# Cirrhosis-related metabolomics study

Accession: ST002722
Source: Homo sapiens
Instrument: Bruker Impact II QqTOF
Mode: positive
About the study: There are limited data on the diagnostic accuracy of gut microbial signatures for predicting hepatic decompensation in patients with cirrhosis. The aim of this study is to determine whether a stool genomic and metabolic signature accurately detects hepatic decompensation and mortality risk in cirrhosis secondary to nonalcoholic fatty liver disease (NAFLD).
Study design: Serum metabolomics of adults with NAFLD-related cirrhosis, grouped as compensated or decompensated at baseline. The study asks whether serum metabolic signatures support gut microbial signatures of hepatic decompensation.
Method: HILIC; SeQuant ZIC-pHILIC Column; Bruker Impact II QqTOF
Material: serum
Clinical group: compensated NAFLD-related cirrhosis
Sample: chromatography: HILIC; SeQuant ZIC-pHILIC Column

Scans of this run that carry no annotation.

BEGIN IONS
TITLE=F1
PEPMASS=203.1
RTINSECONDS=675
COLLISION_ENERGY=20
119.0 68
85.0 100
END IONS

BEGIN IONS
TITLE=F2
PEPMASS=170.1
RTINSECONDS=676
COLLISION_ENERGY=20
170.1 17
124.1 100
109.1 18
97.1 13
96.1 16
83.1 17
END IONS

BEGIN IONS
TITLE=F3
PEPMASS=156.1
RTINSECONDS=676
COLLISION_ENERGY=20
156.1 11
117.0 6
111.1 7
110.1 100
99.0 12
95.1 9
93.0 13
83.1 15
82.1 7
END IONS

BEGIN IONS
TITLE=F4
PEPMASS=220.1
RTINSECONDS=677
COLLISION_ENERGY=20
99.0 100
END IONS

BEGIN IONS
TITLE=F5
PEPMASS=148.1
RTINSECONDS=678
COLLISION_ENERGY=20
102.1 26
84.0 100
END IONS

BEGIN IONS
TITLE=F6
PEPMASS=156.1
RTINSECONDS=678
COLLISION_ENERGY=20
156.1 9
111.1 8
110.1 100
99.0 14
95.1 11
93.0 14
83.1 23
82.1 8
END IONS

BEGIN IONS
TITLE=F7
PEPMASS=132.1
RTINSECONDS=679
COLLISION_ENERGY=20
74.0 100
END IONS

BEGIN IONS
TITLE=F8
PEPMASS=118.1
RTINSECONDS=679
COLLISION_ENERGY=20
118.1 100
END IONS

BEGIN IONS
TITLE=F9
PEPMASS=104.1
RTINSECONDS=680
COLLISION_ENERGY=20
104.1 100
END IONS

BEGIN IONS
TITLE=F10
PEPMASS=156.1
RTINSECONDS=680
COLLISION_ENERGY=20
156.1 10
111.1 6
110.1 100
99.0 8
95.1 6
93.0 12
83.1 23
82.1 5
END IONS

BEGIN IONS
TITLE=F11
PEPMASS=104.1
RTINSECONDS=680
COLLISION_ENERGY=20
104.1 100
END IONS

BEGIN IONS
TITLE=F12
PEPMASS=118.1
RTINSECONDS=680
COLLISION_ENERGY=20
118.1 100
END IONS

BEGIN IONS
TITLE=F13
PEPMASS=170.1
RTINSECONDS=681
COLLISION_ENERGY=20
170.1 17
124.1 100
109.1 16
96.1 27
83.1 22
81.0 13
END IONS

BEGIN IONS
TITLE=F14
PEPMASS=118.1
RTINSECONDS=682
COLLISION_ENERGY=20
118.1 100
END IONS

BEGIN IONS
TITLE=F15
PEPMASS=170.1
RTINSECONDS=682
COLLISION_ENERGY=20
170.1 20
124.1 100
109.1 24
96.1 20
83.1 17
END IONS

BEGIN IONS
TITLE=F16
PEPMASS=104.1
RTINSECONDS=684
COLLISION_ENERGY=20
104.1 100
END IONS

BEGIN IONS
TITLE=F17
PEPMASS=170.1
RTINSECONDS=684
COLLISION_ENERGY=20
170.1 15
124.1 100
109.1 17
96.1 22
83.1 21
END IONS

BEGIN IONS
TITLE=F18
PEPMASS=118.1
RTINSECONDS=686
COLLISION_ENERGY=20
118.1 100
END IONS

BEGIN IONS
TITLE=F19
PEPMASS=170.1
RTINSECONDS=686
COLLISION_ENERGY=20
170.1 14
124.1 100
109.1 15
96.1 37
83.1 17
END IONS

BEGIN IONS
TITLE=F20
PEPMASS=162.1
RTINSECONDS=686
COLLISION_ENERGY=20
162.1 100
END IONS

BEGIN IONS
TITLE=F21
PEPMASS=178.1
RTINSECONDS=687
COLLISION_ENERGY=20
118.1 100
END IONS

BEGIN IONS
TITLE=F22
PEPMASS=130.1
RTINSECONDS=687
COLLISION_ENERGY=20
86.1 100
END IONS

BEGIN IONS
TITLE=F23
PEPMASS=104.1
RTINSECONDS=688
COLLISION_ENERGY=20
104.1 100
END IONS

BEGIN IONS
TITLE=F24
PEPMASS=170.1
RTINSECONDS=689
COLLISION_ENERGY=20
170.1 17
124.1 100
96.1 29
83.1 22
END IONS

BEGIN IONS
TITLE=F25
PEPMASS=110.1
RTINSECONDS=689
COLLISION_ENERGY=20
83.1 100
END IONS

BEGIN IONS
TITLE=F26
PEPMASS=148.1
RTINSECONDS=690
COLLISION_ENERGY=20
130.1 27
102.1 22
84.0 100
END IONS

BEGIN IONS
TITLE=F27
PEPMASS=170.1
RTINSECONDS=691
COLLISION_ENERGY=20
170.1 20
124.1 100
109.1 32
97.1 19
96.1 35
83.1 33
END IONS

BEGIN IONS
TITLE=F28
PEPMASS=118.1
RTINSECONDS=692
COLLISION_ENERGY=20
118.1 100
END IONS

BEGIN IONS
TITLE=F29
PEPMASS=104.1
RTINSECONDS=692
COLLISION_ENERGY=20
104.1 100
END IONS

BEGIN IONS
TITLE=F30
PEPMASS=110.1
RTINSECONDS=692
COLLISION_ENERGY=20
81.0 100
END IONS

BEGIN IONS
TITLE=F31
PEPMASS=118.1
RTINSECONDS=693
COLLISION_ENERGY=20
118.1 100
END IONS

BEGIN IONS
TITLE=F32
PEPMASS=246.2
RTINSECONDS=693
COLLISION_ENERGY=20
246.2 100
88.1 20
70.1 19
END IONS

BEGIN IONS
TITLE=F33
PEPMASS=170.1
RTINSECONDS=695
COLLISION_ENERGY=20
170.1 19
124.1 100
109.1 18
97.1 15
96.1 26
83.1 17
81.0 13
END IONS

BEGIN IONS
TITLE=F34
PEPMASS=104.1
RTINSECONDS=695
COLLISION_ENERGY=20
104.1 100
END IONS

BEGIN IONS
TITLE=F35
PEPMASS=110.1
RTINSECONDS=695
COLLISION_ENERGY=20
81.0 100
END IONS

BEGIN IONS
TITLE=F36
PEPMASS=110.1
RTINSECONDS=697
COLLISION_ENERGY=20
110.1 62
83.1 100
END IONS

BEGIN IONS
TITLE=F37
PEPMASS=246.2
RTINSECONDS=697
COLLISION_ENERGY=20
246.2 100
228.2 27
END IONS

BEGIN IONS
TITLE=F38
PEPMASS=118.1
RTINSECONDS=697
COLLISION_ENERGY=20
118.1 100
END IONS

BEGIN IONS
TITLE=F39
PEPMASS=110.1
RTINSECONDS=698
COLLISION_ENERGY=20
83.1 66
82.1 100
END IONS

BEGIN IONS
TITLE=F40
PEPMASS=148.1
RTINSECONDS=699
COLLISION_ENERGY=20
84.0 100
END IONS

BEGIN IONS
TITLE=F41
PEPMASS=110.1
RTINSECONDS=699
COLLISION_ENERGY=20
83.1 90
82.1 100
END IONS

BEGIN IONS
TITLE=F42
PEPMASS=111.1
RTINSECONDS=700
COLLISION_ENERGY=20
111.1 100
83.1 75
82.1 77
END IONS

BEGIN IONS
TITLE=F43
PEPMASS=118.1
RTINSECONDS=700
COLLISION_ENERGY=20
118.1 100
END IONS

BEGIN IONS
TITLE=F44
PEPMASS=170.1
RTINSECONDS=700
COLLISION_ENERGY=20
170.1 22
124.1 100
109.1 20
96.1 52
83.1 26
END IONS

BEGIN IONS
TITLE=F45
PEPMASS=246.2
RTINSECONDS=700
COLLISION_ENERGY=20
246.2 100
228.2 28
88.1 21
END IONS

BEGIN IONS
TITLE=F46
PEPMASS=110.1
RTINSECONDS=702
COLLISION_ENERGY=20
110.1 51
83.1 100
82.1 68
END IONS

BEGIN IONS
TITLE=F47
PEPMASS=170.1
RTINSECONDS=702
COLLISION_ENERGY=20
170.1 16
124.1 100
109.1 32
97.1 16
96.1 30
83.1 16
END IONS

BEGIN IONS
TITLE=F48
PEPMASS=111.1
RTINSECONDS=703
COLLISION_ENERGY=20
83.1 88
82.1 100
END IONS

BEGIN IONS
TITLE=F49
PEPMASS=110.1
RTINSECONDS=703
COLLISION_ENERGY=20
110.1 100
83.1 81
82.1 95
81.0 73
END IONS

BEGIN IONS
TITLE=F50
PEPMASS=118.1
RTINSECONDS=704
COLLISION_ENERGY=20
118.1 100
END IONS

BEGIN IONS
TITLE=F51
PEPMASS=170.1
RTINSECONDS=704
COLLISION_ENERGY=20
170.1 24
124.1 100
109.1 19
96.1 65
END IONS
